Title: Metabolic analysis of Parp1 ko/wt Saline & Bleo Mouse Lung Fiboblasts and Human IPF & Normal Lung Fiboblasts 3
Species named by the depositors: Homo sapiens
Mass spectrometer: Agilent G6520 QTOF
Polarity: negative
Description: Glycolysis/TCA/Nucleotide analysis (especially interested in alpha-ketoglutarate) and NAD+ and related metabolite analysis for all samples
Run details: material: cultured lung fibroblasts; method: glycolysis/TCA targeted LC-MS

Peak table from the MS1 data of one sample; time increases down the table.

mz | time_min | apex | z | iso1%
152.930 | 31.90 | 5.3e2 | - | -
329.093 | 31.90 | 5.1e2 | - | -
211.067 | 31.90 | 5.1e2 | - | -
197.806 | 31.92 | 7.0e2 | - | -
725.519 | 31.92 | 5.5e2 | - | -
1036.052 | 31.94 | 5.4e2 | - | -
258.918 | 31.95 | 8.8e2 | - | -
132.898 | 31.95 | 8.0e2 | - | -
151.052 | 31.97 | 7.2e2 | - | -
423.091 | 31.97 | 6.8e2 | - | -
272.884 | 31.97 | 6.3e2 | - | -
417.071 | 31.99 | 8.8e2 | - | -
116.074 | 31.99 | 7.6e2 | - | -
225.079 | 31.99 | 7.3e2 | - | -
345.015 | 31.99 | 6.2e2 | - | -
380.995 | 31.99 | 5.6e2 | - | -
969.002 | 31.99 | 5.3e2 | - | -
388.133 | 31.99 | 5.0e2 | - | -
608.103 | 32.00 | 6.8e2 | 2 | 72
271.161 | 32.00 | 5.8e2 | - | -
959.243 | 32.00 | 5.0e2 | - | -
286.105 | 32.02 | 5.3e2 | - | -
150.936 | 32.03 | 8.4e2 | - | -
265.145 | 32.03 | 7.4e2 | - | -
709.939 | 32.03 | 7.0e2 | - | -
269.249 | 32.03 | 5.5e2 | - | -
345.085 | 32.05 | 9.4e2 | - | -
316.061 | 32.05 | 7.1e2 | - | -
118.968 | 32.05 | 6.9e2 | - | -
599.103 | 32.05 | 5.0e2 | - | -
249.972 | 32.07 | 6.4e2 | - | -
173.956 | 32.07 | 5.9e2 | - | -
192.913 | 32.07 | 5.3e2 | - | -
187.097 | 32.07 | 5.1e2 | - | -
796.021 | 32.08 | 9.3e2 | - | -
113.021 | 32.08 | 7.1e2 | - | -
593.976 | 32.08 | 6.2e2 | - | -
481.967 | 32.08 | 6.0e2 | - | -
181.008 | 32.08 | 5.9e2 | - | -
725.514 | 32.08 | 5.8e2 | - | -
176.989 | 32.10 | 9.3e2 | - | -
1034.984 | 32.10 | 8.9e2 | - | -
262.063 | 32.10 | 7.4e2 | - | -
305.248 | 32.10 | 7.2e2 | - | -
196.902 | 32.10 | 5.1e2 | - | -
195.031 | 32.12 | 6.8e2 | - | -
724.478 | 32.12 | 5.0e2 | - | -
423.087 | 32.13 | 6.5e2 | - | -
191.019 | 32.13 | 5.3e2 | - | -
329.095 | 32.15 | 5.5e2 | - | -
417.070 | 32.17 | 9.6e2 | - | -
177.037 | 32.17 | 9.6e2 | - | -
223.018 | 32.18 | 8.0e2 | - | -
969.001 | 32.18 | 7.6e2 | - | -
271.087 | 32.18 | 6.9e2 | - | -
603.958 | 32.20 | 8.1e2 | - | -
299.000 | 32.20 | 7.9e2 | - | -
185.152 | 32.20 | 6.0e2 | - | -
286.103 | 32.20 | 6.0e2 | - | -
211.065 | 32.25 | 6.3e2 | - | -
199.167 | 32.25 | 6.2e2 | - | -
258.921 | 32.27 | 1.0e3 | - | -
177.040 | 32.27 | 8.6e2 | - | -
272.881 | 32.27 | 5.8e2 | - | -
279.232 | 32.27 | 5.2e2 | - | -
417.074 | 32.28 | 8.6e2 | - | -
152.934 | 32.32 | 7.5e2 | - | -
884.003 | 32.32 | 6.9e2 | - | -
469.941 | 32.32 | 6.8e2 | - | -
293.180 | 32.32 | 6.3e2 | - | -
962.996 | 32.32 | 5.5e2 | - | -
209.933 | 32.32 | 5.1e2 | - | -
305.020 | 32.33 | 9.5e2 | - | -
897.016 | 32.33 | 9.0e2 | - | -
994.027 | 32.33 | 7.0e2 | - | -
181.003 | 32.33 | 5.7e2 | - | -
192.955 | 32.33 | 5.5e2 | - | -
1006.972 | 32.33 | 5.3e2 | - | -
984.997 | 32.33 | 5.1e2 | - | -
481.960 | 32.33 | 5.0e2 | - | -
197.807 | 32.35 | 5.4e2 | - | -
293.172 | 32.35 | 5.0e2 | - | -
978.976 | 32.37 | 1.1e3 | - | -
199.171 | 32.37 | 7.9e2 | - | -
242.218 | 32.37 | 5.1e2 | - | -
174.989 | 32.38 | 8.3e2 | - | -
137.892 | 32.38 | 7.3e2 | - | -
1005.008 | 32.38 | 6.0e2 | - | -
609.949 | 32.38 | 5.2e2 | - | -
195.030 | 32.40 | 7.8e2 | - | -
357.927 | 32.40 | 6.5e2 | - | -
258.986 | 32.40 | 4.9e2 | - | -
150.933 | 32.42 | 9.4e2 | - | -
211.062 | 32.42 | 8.0e2 | - | -
423.091 | 32.45 | 7.4e2 | - | -
608.097 | 32.45 | 6.5e2 | - | -
187.095 | 32.45 | 6.1e2 | - | -
272.886 | 32.45 | 4.9e2 | - | -
274.053 | 32.47 | 1.1e3 | - | -
293.177 | 32.47 | 5.6e2 | - | -
